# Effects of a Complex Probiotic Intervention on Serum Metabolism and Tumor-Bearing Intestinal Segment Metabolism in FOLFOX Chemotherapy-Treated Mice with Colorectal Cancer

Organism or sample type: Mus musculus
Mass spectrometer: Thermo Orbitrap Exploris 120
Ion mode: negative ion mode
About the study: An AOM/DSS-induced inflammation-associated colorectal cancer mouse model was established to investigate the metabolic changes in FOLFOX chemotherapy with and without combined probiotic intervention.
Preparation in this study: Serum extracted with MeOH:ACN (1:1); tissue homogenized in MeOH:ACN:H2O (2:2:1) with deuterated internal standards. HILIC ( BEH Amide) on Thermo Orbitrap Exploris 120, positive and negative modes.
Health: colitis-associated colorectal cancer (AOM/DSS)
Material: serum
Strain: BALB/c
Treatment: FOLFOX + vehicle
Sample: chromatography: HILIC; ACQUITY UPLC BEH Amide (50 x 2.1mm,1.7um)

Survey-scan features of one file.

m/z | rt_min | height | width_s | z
158.060 | 2.16 | 1.7e5 | 8 | -
568.359 | 2.16 | 1.5e5 | 3 | -
281.175 | 2.16 | 1.3e5 | 5 | -
121.029 | 2.16 | 1.1e5 | 42 | -
241.092 | 2.16 | 9.7e4 | 3 | -
626.344 | 2.16 | 5.2e4 | 5 | -
157.123 | 2.16 | 5.2e4 | 37 | -
311.221 | 2.16 | 4.5e4 | 7 | -
135.045 | 2.16 | 4.3e4 | 6 | -
165.041 | 2.16 | 4.1e4 | 15 | -
884.533 | 2.16 | 4.0e4 | 8 | -
892.604 | 2.16 | 4.0e4 | 11 | -
216.980 | 2.17 | 1.2e6 | 3 | -
155.009 | 2.17 | 8.6e5 | 3 | -
296.072 | 2.17 | 6.0e5 | 4 | 1
239.986 | 2.17 | 3.6e5 | 3 | -
188.092 | 2.17 | 2.9e5 | 3 | -
269.054 | 2.17 | 2.6e5 | 4 | -
233.077 | 2.17 | 1.1e5 | 4 | -
189.035 | 2.17 | 7.4e4 | 6 | -
178.087 | 2.17 | 5.7e4 | 5 | -
135.894 | 2.17 | 5.7e4 | 16 | -
872.692 | 2.17 | 4.3e4 | 6 | -
607.347 | 2.18 | 1.7e6 | 3 | 1
229.068 | 2.18 | 1.6e6 | 2 | 1
283.190 | 2.18 | 7.7e5 | 5 | 1
185.042 | 2.18 | 7.2e5 | 3 | -
445.076 | 2.18 | 5.0e5 | 3 | -
231.027 | 2.18 | 4.6e5 | 3 | -
614.365 | 2.18 | 3.8e5 | 2 | -
670.342 | 2.18 | 2.6e5 | 2 | 1
261.028 | 2.18 | 2.6e5 | 4 | -
508.071 | 2.18 | 1.9e5 | 3 | -
277.216 | 2.18 | 1.8e5 | 63 | -
305.054 | 2.18 | 1.8e5 | 2 | -
291.039 | 2.18 | 1.5e5 | 4 | -
241.118 | 2.18 | 1.5e5 | 3 | -
464.157 | 2.18 | 1.2e5 | 3 | -
321.049 | 2.18 | 1.2e5 | 3 | -
271.051 | 2.18 | 1.0e5 | 3 | -
254.220 | 2.18 | 9.9e4 | 57 | -
118.992 | 2.18 | 7.6e4 | 14 | -
546.295 | 2.18 | 7.6e4 | 4 | -
219.018 | 2.18 | 7.5e4 | 3 | -
311.185 | 2.18 | 7.2e4 | 5 | -
79.957 | 2.18 | 6.8e4 | 8 | -
163.840 | 2.18 | 6.7e4 | 10 | -
286.034 | 2.18 | 6.5e4 | 5 | -
223.027 | 2.18 | 6.1e4 | 12 | -
249.987 | 2.18 | 5.3e4 | 4 | -
374.125 | 2.18 | 5.2e4 | 5 | -
225.795 | 2.18 | 5.0e4 | 10 | -
257.938 | 2.18 | 3.9e4 | 15 | -
197.117 | 2.18 | 3.9e4 | 11 | -
158.988 | 2.18 | 3.7e4 | 6 | -
570.339 | 2.20 | 1.1e6 | 4 | 1
270.112 | 2.20 | 1.1e6 | 3 | 1
134.894 | 2.20 | 4.5e5 | 18 | -
147.066 | 2.20 | 3.5e5 | 3 | -
407.279 | 2.20 | 3.4e5 | 4 | 1
333.108 | 2.20 | 2.9e5 | 3 | -
816.573 | 2.20 | 2.4e5 | 9 | -
600.350 | 2.20 | 2.2e5 | 4 | -
245.083 | 2.20 | 2.2e5 | 3 | -
136.891 | 2.20 | 1.4e5 | 18 | -
596.354 | 2.20 | 1.2e5 | 4 | -
233.154 | 2.20 | 1.1e5 | 60 | -
573.314 | 2.20 | 9.5e4 | 4 | -
116.928 | 2.20 | 7.9e4 | 18 | -
845.608 | 2.20 | 7.7e4 | 6 | -
636.349 | 2.20 | 6.7e4 | 4 | -
199.170 | 2.20 | 6.7e4 | 23 | -
133.050 | 2.20 | 6.5e4 | 5 | -
635.282 | 2.20 | 6.2e4 | 8 | -
842.586 | 2.20 | 5.7e4 | 4 | -
127.897 | 2.20 | 5.6e4 | 40 | -
210.949 | 2.20 | 5.5e4 | 11 | -
390.293 | 2.20 | 5.5e4 | 4 | -
868.604 | 2.20 | 5.2e4 | 6 | -
148.040 | 2.20 | 4.3e4 | 16 | -
199.133 | 2.20 | 4.1e4 | 16 | -
369.227 | 2.20 | 4.0e4 | 4 | -
287.057 | 2.21 | 1.1e6 | 3 | 1
255.159 | 2.21 | 1.0e6 | 4 | 1
496.303 | 2.21 | 5.5e5 | 3 | 1
286.060 | 2.21 | 3.2e5 | 3 | -
634.334 | 2.21 | 6.6e4 | 4 | -
671.464 | 2.21 | 5.2e4 | 9 | -
246.991 | 2.22 | 1.5e6 | 3 | -
257.175 | 2.22 | 7.9e5 | 4 | 1
302.054 | 2.22 | 7.2e5 | 3 | -
277.111 | 2.22 | 2.3e5 | 3 | -
253.144 | 2.22 | 1.7e5 | 7 | -
556.324 | 2.22 | 1.3e5 | 3 | -
415.196 | 2.22 | 1.3e5 | 3 | -
331.968 | 2.22 | 8.3e4 | 3 | -
146.965 | 2.23 | 2.2e6 | 14 | -
209.948 | 2.23 | 3.5e5 | 11 | -
162.939 | 2.23 | 1.3e5 | 15 | -
309.279 | 2.23 | 7.4e4 | 60 | -
